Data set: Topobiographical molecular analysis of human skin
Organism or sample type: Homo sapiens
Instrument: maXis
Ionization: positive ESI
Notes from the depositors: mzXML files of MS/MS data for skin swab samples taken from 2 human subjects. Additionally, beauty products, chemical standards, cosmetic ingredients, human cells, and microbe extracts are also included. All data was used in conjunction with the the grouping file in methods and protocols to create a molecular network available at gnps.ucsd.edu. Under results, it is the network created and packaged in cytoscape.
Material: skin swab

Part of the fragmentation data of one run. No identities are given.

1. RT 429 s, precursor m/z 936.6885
strong (>30%): 936.6847
medium (5-30%): 181.0974 287.2298 327.1457 464.3310 493.2762 709.2050 919.6573 920.6651 933.6326
weak (<5%): 133.0840 155.0011 204.0531 209.1339 221.1355 312.2975 328.2938 330.1300 353.1830 363.3054 397.2325 449.3108 465.3482 466.3475 498.3641 531.3721 583.0435 587.4058 685.5790 725.4885 916.8232 921.6335 933.5903

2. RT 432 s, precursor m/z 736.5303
strong (>30%): 736.5251
medium (5-30%): 117.0892 180.1380 231.1978 279.2295 325.2666 389.2476 403.2792 404.2765 501.3361 732.5656 733.5700
weak (<5%): 115.1138 163.0788 173.1506 183.0691 199.1183 203.0516 206.9915 221.1826 277.2066 297.1527 347.2487 387.2897 403.7892 404.1928 404.7526 421.2978 467.3309 467.7092 507.3279 545.3582 572.4294 610.3741 656.5326 710.4987

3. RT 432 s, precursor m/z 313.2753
strong (>30%): 311.1620 313.2724
medium (5-30%): 105.0333 135.0437 149.0592 161.0946
weak (<5%): 75.9458 91.0527 92.0554 95.0823 97.0987 103.0778 105.0736 111.0814 117.0670 117.0906 118.0802 121.1001 123.1136 125.0636 128.9893 133.0995 159.1120 163.0940 177.0876 199.0289 203.1016 219.1411 239.2315 240.2401 242.9251 257.2457 258.2505 271.2271 293.2856 297.2642

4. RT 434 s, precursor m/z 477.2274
strong (>30%): 477.2210
medium (5-30%): 177.1168 199.1650 237.1161 269.2459 270.2563 281.2496 282.2455 432.3384 463.3539
weak (<5%): 121.1023 133.0848 135.1187 144.0005 169.0042 171.1120 185.0787 189.1635 207.0287 217.9479 239.1440 279.0585 280.2304 283.1685 284.2385 315.2408 363.2483 383.2585 385.3163 389.1669 411.3551 439.3594 474.2349 475.2552 475.3881 475.4330

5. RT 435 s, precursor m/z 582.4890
strong (>30%): 304.2589
medium (5-30%): 90.0445 95.0843 103.0536 105.0634 113.0958 141.1117 156.1740 162.0572 163.0686 179.0713 188.1024 190.1081 202.0273 219.2177 296.1473 296.2007 298.1533 301.2121 302.2133 303.1979 303.2291 305.2568 314.2432 338.2005 361.2201 365.2328 371.2293 397.2202 449.2598 457.3492 469.3186 479.2903 562.1207 565.3853 574.4052

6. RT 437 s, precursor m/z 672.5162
strong (>30%): 655.4960 672.5232
medium (5-30%): 133.0846 177.1058 217.0976 217.1416 221.1353 231.0267 243.1732 265.1604 267.1863 283.2650 285.2383 285.2987 309.1792 312.2987 323.2554 371.2187 384.1810 387.3054 397.2480 405.7412 408.1918 411.0045 548.1523 656.4970
weak (<5%): 118.0975 131.0683 149.0542 199.1244 211.0617 230.1572 282.1541 299.0373 372.6911 670.3746

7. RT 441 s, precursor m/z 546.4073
strong (>30%): 546.4040
medium (5-30%): 95.0901 117.0886 125.0948 146.0956 173.1508 175.1368 204.1524 209.1165 233.1759 241.1474 241.2178 267.1278 283.2648 284.2598 288.1936 311.1495 311.2810 313.2151 343.2219 349.2445 413.2446 414.3730 470.1159 485.3553 534.3320 535.3481 543.3127
weak (<5%): 543.4508

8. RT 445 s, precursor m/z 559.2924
strong (>30%): 559.2878
medium (5-30%): 142.9369
weak (<5%): 95.0843 117.0877 131.0842 133.0813 148.9523 159.1034 173.1525 175.1353 176.1348 185.1355 186.1242 193.1935 239.0897 240.0982 243.1153 272.1948 285.2417 299.1680 304.9175 309.2782 328.2612 347.2516 393.2796 435.3643 439.3368 440.3389 455.3355 481.4235 525.2757 528.3834 539.3624 556.4097 556.4786 557.2246

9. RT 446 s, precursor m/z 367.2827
strong (>30%): 365.1340 367.2806
medium (5-30%): 106.0787 151.0960 169.1258 174.9881 235.1335 247.7521 365.2731
weak (<5%): 98.9755 124.1205 128.9759 153.0163 190.9699 201.0170 217.0300 219.0501 243.0973 247.2361 253.1702 279.1798 285.2787 293.1736 319.2005 322.1512 341.3461 345.2397 347.3112

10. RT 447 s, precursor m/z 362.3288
strong (>30%): 105.0323 163.0734
medium (5-30%): 119.0827 123.0773 143.0026 150.9853 151.0943 151.1735 164.0841 165.0934 235.2446 243.0989 253.2492 271.2608 327.2824 328.2969 329.2995 337.2079 341.1844 343.2588 343.2993 345.3041 347.3211 348.3152 360.2989

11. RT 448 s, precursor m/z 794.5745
strong (>30%): 794.5665
medium (5-30%): 441.2217 790.6132 791.6269
weak (<5%): 97.0642 145.1240 192.1393 253.1891 273.2027 283.2584 284.2553 318.9659 330.1297 340.2925 347.2966 349.2482 360.2195 366.2176 375.2880 416.2650 427.2112 427.3139 449.2641 480.2983 512.2794 545.2422 607.3964 633.4283 679.4910 713.9192 723.9572 741.4365 788.5181 791.5365 792.5161 792.9011

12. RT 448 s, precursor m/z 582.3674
strong (>30%): 457.3477 501.3739
medium (5-30%): 102.0690 113.0599 117.0864 124.0873 133.0870 147.0898 151.1099 155.0964 171.9948 177.1107 190.1136 199.1384 227.1448 239.1472 244.1570 245.1832 250.7968 273.1797 279.1964 285.8430 293.6877 309.2717 320.1850 327.1958 353.2090 387.2272 391.9441 415.2516 458.3513 459.3423 502.3876 503.3801 525.2528 577.4016

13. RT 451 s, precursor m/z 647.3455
strong (>30%): 647.3408
medium (5-30%): 527.3901
weak (<5%): 107.0069 133.0849 142.9375 151.0324 177.1090 195.0584 221.0746 221.1410 232.1293 239.0841 240.0870 243.1187 265.1002 283.1110 287.1454 303.2287 337.1057 347.2528 348.2528 392.2889 439.3449 483.3639 523.3597 528.3916 529.3932 543.3864 567.3831 568.3820 568.4752 569.4805 645.4229

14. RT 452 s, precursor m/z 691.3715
strong (>30%): 691.3663
medium (5-30%): 571.4150 572.4214
weak (<5%): 117.0929 142.9375 151.0311 155.1001 188.1041 195.0598 196.0653 217.1153 237.0640 239.0870 243.1218 249.9161 265.1015 283.1075 287.1422 309.1231 367.2817 386.2459 391.2782 395.2772 479.3558 493.1453 567.3927 573.4265 587.4119 589.4212 590.4272 591.4354 604.4895 608.3965 611.4106 612.4858 689.4467

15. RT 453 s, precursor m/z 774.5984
strong (>30%): 677.4814 678.4866 774.5918
medium (5-30%): 112.0791 117.0875 133.0846 141.0857 141.1069 145.1216 155.1372 171.0809 173.1521 201.0537 221.1798 233.0558 244.8223 249.1561 252.0817 268.1622 284.1816 333.1966 375.2827 380.2792 481.3036 495.8802 507.3461 661.4222 672.5306 674.5348 677.5989 679.4859 691.3569 713.5317 757.5707 758.5474 764.6946

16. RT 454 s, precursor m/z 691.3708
strong (>30%): 691.3665
medium (5-30%): 571.4174 572.4189
weak (<5%): 131.0729 142.9355 149.0179 195.0577 207.0517 237.0672 239.0870 243.1203 265.1018 285.2820 287.1383 331.1674 347.2469 365.1368 391.2760 439.2491 499.3700 527.3862 543.3885 573.4228 587.4075 589.4250 590.4288 591.4342 592.4260 603.3267 611.4139 611.4772 612.4836 680.9798 688.4713 689.4156 689.4756

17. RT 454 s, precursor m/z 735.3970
strong (>30%): 735.3921
medium (5-30%): 233.1763 615.4418 616.4465 634.4573 635.4554 731.5670
weak (<5%): 115.0729 117.0892 124.0807 142.9378 146.1125 151.0327 167.1048 173.1568 174.1441 175.1315 239.0869 283.1119 349.2566 365.2216 391.2794 435.3059 455.3346 483.3674 527.3888 532.0872 571.4165 613.5125 617.4460 633.4510 636.4625 647.3403 655.4853 716.5428 732.5652

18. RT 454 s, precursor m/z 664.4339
strong (>30%): 584.4711 585.4753 589.4296
medium (5-30%): 567.4438 568.4519 586.4845 661.4809
weak (<5%): 91.0529 113.1297 116.0818 117.0950 133.0824 143.0763 145.1169 151.0928 173.1519 191.0386 203.1254 221.1413 229.1539 241.2580 265.1656 283.2574 285.2988 286.2769 287.1815 300.2075 329.3000 383.2042 479.3950 488.2682 569.4662 584.5818 584.9146 602.1016 662.4938

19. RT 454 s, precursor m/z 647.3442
strong (>30%): 647.3405
medium (5-30%): 151.0318 265.0964 285.2787 347.2523 527.3893 528.3990 543.3802 567.4418
weak (<5%): 125.9368 131.0092 183.1042 184.0551 225.1604 240.0859 253.0943 273.2751 275.6928 283.1117 287.1387 299.7461 311.2829 320.2065 327.1554 337.0963 345.2172 371.2326 371.8665 391.2768 391.7435 450.3606 483.8542 508.3036 529.4168 569.4464 626.5156

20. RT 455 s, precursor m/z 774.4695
strong (>30%): 677.4807
medium (5-30%): 678.4835 679.4846
weak (<5%): 117.0907 123.1147 133.0813 143.0002 173.1519 183.1795 207.0602 245.1148 250.1801 251.1812 270.0603 276.1452 285.1712 315.1921 333.2474 395.1823 403.2733 415.2233 423.2114 445.3326 457.2768 483.3513 617.5470 659.4711 660.4634 661.4681 673.5208 674.5193 677.3887 679.8300 680.4891 694.4473 771.4608

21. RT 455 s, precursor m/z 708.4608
strong (>30%): 628.4972 629.5074
medium (5-30%): 114.0663 117.0348 139.9756 161.1247 182.0993 205.1564 235.8260 257.1463 306.1930 329.2922 331.1927 337.1141 365.1325 371.7744 409.3174 417.3570 419.2519 441.2680 587.4199 611.2097 611.4651 612.5018 628.6039 629.0975 630.5015 633.4491 639.4170 706.1317 706.4634 706.5316
weak (<5%): 231.1975 311.2987 393.2925 694.4904

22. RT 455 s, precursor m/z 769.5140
strong (>30%): 672.5239 673.5283 677.4785
medium (5-30%): 115.1113 133.0858 173.1536 334.2825 655.4966 674.5339 678.4879 686.5004 766.4548
weak (<5%): 102.0630 128.0810 142.9360 178.1105 206.1343 221.1413 236.2047 262.0699 274.1763 285.1812 296.2453 308.2071 314.1905 321.0965 354.7614 356.2120 452.3141 462.3244 464.3615 491.8286 568.3365 675.5537 677.6992 767.4714

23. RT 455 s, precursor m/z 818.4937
strong (>30%): 721.5068 722.5086
medium (5-30%): 115.1119 117.0899 173.1541 407.3011 717.5492 723.5110
weak (<5%): 105.0329 115.0772 135.1026 149.0178 157.1196 175.1298 189.0405 221.1413 233.1723 247.1922 254.1360 258.1771 261.1501 329.2057 393.3584 523.3545 572.3725 657.4959 697.5253 701.5375 703.4939 716.5599 718.5526 725.5255 737.4758 801.4663 815.5664 816.4467

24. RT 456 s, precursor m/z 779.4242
strong (>30%): 659.4670 779.4174
medium (5-30%): 111.0438 117.0692 121.0979 145.1216 195.1188 203.1479 208.1344 209.0590 231.0508 249.1120 266.2122 268.1458 269.1331 272.1947 277.2066 309.2742 339.2882 391.2814 419.2451 441.2190 447.2309 543.2802 616.5591 657.3632 660.4793 661.4628 676.4056 677.4752 678.4827 679.4890 680.4965 687.5320 777.5262 777.5968

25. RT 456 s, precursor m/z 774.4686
strong (>30%): 677.4777 678.4805
medium (5-30%): 126.0595 129.0571 155.0975 261.1212 266.1343 268.2011 293.1836 338.1686 339.2857 419.2477 441.2246 473.1857 659.4661 672.5157 673.5269 674.5275 679.4836 680.4628 759.5624 770.4520 772.5186
weak (<5%): 133.1042 173.1544 188.1422 189.0897 195.0605 345.2469 405.2968 459.3026 463.2567 470.1891 676.1833 706.2953 730.9858

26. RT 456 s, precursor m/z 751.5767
strong (>30%): 751.5721
medium (5-30%): 115.1100 117.0890 133.0847 173.1534 175.1311 317.3053 339.3286 373.2301 397.2590 441.2231 672.5244 673.5247 689.3370 707.3559 736.4661 743.0617 743.5787
weak (<5%): 144.0720 191.1127 281.1864 340.2916 341.1072 369.0728 411.2140 425.7166 444.8250 495.4064 499.3748 500.3572 525.3302 656.5347 739.2941 748.4468 749.5199 749.7333

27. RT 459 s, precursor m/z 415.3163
strong (>30%): 173.1541 317.3041 318.3077 334.3311 339.2844
medium (5-30%): 95.0862 107.0702 115.1102 117.0905 130.0687 137.1112 145.1168 151.1123 166.1320 175.1316 187.0262 195.1549 203.1621 232.1841 233.1757 291.2157 292.2168 297.2384 310.1403 312.2270 319.3105 329.2489 335.3339 367.2686 368.2711 377.3266 397.2613 398.2676 413.1873 413.3141 413.3671

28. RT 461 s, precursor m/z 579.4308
strong (>30%): 579.4272
medium (5-30%): 125.1260 133.0848 139.1442 144.0793 173.1460 177.1122 234.9841 252.1685 267.1252 283.2574 310.2840 311.3050 323.2413 359.1714 374.3243 427.1908 437.2721 441.2254 442.2335 444.2719 450.2678 458.7902 459.7908 534.5068 545.5071 562.5201 563.4229 570.9086 571.4100 571.9156 573.8958 574.3770 577.0674 577.3892 577.4567

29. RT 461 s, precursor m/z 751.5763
strong (>30%): 751.5741
medium (5-30%): 115.1097 117.0913 173.1524 174.1588 231.1916 743.0657
weak (<5%): 145.1211 159.1365 214.1520 233.1770 261.7160 289.2330 297.7599 311.2969 318.1996 367.2967 372.7873 387.2665 397.1809 429.1532 445.3169 446.8277 562.3635 671.1577 728.2810 730.5844 741.6068 742.1106 743.5599 745.5135 746.1597 746.7408 748.4713 749.4807 749.5435

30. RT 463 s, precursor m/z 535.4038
strong (>30%): 526.8869 535.4006
medium (5-30%): 133.0842 414.7583 527.3918 527.8917 529.3630 529.8650
weak (<5%): 131.1595 155.0986 188.1015 193.1590 232.1281 265.1623 305.6959 313.2751 316.6942 333.1810 338.1105 348.7285 383.7378 386.2188 415.2626 417.2453 428.2848 470.8408 473.8828 507.2747 511.0341 518.3716 528.3920

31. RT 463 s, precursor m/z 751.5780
strong (>30%): 751.5692
medium (5-30%): 115.1095 117.0907 173.1515
weak (<5%): 99.0765 111.0795 116.1153 145.1216 151.1100 174.1532 231.1944 233.1753 261.7129 269.7143 291.2219 335.1703 429.2880 457.3239 662.6452 731.0892 743.0670 743.5549 746.0430 748.1380

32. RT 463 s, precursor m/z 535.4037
strong (>30%): 526.8862 535.3975
medium (5-30%): 133.0844 457.3507 527.3858 527.8882 528.3792 529.3676
weak (<5%): 102.0611 131.0752 143.0859 145.0164 177.1172 211.1630 232.1251 245.1897 246.2150 251.1467 265.2564 274.1798 277.1341 282.2780 295.6914 306.7466 313.3022 318.7000 341.7823 361.7232 406.7427 414.7630 415.2641 415.7626 417.2414 477.9860 519.3828 533.8821

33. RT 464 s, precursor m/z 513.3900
strong (>30%): 504.8742 513.3848
medium (5-30%): 133.0848 177.0858 254.1362 384.2357 496.3575 505.3740 505.8757 506.3820 507.3513 507.8527 508.3617 511.3376
weak (<5%): 102.0671 151.0701 177.1154 188.1370 221.1363 251.8246 252.9048 295.6812 296.6906 320.1818 340.2139 377.2158 385.7931 392.7473 396.2246 421.2473 493.2057 493.4151 499.3621 507.2761 510.4344 511.4356

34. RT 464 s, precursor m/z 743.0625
strong (>30%): 173.1534 383.3110 743.0601
medium (5-30%): 115.0751 115.1104 117.0883 145.1228 159.1298 174.1526 175.1356 191.1608 231.1956 232.1940 233.1742 234.1773 251.1763 269.7177 289.2422 291.2160 298.7393 299.2445 309.2780 327.7628 328.2603 330.2384 336.7604 356.7791 381.1993 384.3113 414.8259 432.9675 443.8442 480.3878 735.0402 740.5513 741.5540

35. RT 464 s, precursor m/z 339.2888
strong (>30%): 339.2854
medium (5-30%): 337.1037
weak (<5%): 107.0516 155.0185 163.0764 167.0406 174.9829 209.1886 319.6875 321.2059 323.2325

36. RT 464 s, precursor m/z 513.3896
strong (>30%): 504.8725 505.3723 513.3856
medium (5-30%): 133.0855 177.1090 265.1624 392.7511 395.7273 505.8748 506.3755 507.3515 507.8514 510.3888
weak (<5%): 127.1490 155.1794 175.1354 177.0891 188.1245 211.7932 254.1297 269.7175 272.2179 313.2257 333.1833 384.7327 395.2186 408.3287 421.2383 470.2034 495.3701 499.3536 502.8788 510.4432 511.3450 511.4451

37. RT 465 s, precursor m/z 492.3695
strong (>30%): 492.3638
medium (5-30%): 133.0852 177.1123 210.1148 232.1229 353.2103 362.2226 373.2099 485.3357
weak (<5%): 117.0882 146.0899 155.0973 155.1787 166.0877 181.1509 188.1007 199.1205 221.1391 225.2564 243.1496 254.1394 269.2789 313.3120 318.1961 329.1914 357.3322 362.7162 373.7164 459.2832 474.3412 474.8584 482.8593 483.3525 483.8585 485.8426 486.3416

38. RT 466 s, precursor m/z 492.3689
strong (>30%): 492.3643
medium (5-30%): 133.0844 177.1108 188.1035 254.1399 265.1601 313.3097 362.2199 362.7263 371.2310 459.2846 482.8554 483.3571 483.8631
weak (<5%): 108.0846 109.1013 141.1613 142.1670 146.0885 199.1266 221.1357 243.1528 251.0415 276.1448 307.1699 310.1894 317.7012 320.1923 357.3295 370.7351 473.3633 474.3537 481.2492 485.3345 489.3539 490.3725

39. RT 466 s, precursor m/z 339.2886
strong (>30%): 337.1039 339.2847
medium (5-30%): 105.0349 109.1040 132.9964 163.0775 172.1409 185.0044 193.1935 211.0069 239.1134 249.2596 279.1632 283.2540 303.2996

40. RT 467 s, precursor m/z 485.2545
strong (>30%): 485.2498
medium (5-30%): 195.1217
weak (<5%): 117.0714 133.0897 142.8291 142.9368 144.0817 155.0927 155.1769 157.0997 167.0354 177.1083 196.1278 197.1124 201.1750 215.1278 221.1384 254.1360 263.2396 275.0758 311.2513 317.2441 318.2503 339.2224 381.3073 397.2482 405.3509 406.3584 407.3810 427.0429 437.2721 474.8395 482.3652 482.8052 483.3315 483.3749
